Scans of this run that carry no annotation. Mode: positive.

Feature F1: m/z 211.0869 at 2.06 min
LARGE (50-100%): 211.087
MEDIUM (15-50%): 168.068,183.093,196.064
SMALL (0-15%): 70.064,77.038,81.042,110.956,112.954,127.954,153.068,166.126,171.958,193.074,197.064

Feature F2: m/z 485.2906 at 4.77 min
LARGE (50-100%): 337.253,412.286
MEDIUM (15-50%): 158.082,209.132,213.164,237.163,319.244,320.245,338.253,413.284,448.308,470.293
SMALL (0-15%): 133.087,133.105,199.147,200.152,296.209,431.297

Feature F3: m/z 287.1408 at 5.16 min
LARGE (50-100%): 175.015,268.096,270.185
MEDIUM (15-50%): 159.066,212.105,271.195
SMALL (0-15%): 70.064,96.997,112.006,144.077,149.130,160.075,184.113,200.114,210.081,213.049,217.094,269.100

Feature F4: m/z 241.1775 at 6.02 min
LARGE (50-100%): 98.975
SMALL (0-15%): 67.933,77.037,97.066,99.978,100.969,101.951,116.987,139.050,139.999,158.998,241.176

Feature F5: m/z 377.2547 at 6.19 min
LARGE (50-100%): 184.072
SMALL (0-15%): 86.095,104.070,105.035,125.000,149.057,182.005,210.047,231.089,232.062,255.238,280.722,309.002,330.223

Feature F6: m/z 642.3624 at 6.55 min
LARGE (50-100%): 339.290
MEDIUM (15-50%): 152.071,188.092,340.291,540.308,558.317,559.324
SMALL (0-15%): 106.065,122.059,140.070,170.082,184.076,206.102,220.038,294.076,541.316,588.331,606.338

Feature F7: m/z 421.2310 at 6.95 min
LARGE (50-100%): 146.980,321.142,421.231
MEDIUM (15-50%): 184.073,210.078,221.056
SMALL (0-15%): 86.095,95.049,95.059,128.071,134.047,137.066,146.056,163.019,173.099,203.043,239.061,322.151

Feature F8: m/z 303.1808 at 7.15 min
LARGE (50-100%): 121.014
MEDIUM (15-50%): 137.008,203.092
SMALL (0-15%): 75.026,91.055,104.982,118.997,122.016,123.011,136.932,138.008,153.004,192.958,204.093,219.087,240.233,286.173,303.184

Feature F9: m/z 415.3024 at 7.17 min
LARGE (50-100%): 415.303
SMALL (0-15%): 84.079,107.088,136.061,136.935,153.041,155.083,159.061,169.084,184.072,199.038,212.062,233.068,239.132,279.055,282.834,283.224,312.290

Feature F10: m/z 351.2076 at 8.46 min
LARGE (50-100%): 239.082,251.081,252.088
MEDIUM (15-50%): 104.995,238.074,322.167,349.214,351.205
SMALL (0-15%): 80.950,125.001,223.083,225.072,240.086,253.096,262.123,294.082,294.139,334.181

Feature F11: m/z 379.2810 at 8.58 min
LARGE (50-100%): 121.065,172.075,297.207,379.285
MEDIUM (15-50%): 79.053,119.088,129.069,165.087,176.078,210.081,228.142,233.072,257.167,281.121,282.188,303.366,333.272,377.295

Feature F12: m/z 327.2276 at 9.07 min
LARGE (50-100%): 186.222
MEDIUM (15-50%): 86.105,95.063,127.079,140.039,187.223,327.230
SMALL (0-15%): 85.027,129.071,141.071,147.082,176.068,176.118,184.885,215.021,227.086,240.180,284.290

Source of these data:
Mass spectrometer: impact
Study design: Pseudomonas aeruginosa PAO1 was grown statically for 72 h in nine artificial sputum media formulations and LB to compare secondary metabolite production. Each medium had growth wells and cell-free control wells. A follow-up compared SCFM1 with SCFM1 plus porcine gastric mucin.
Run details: medium: ASMDM artificial sputum medium; setting: static 24-well plate, 37 C; time: 72 h; run type: medium control
Study: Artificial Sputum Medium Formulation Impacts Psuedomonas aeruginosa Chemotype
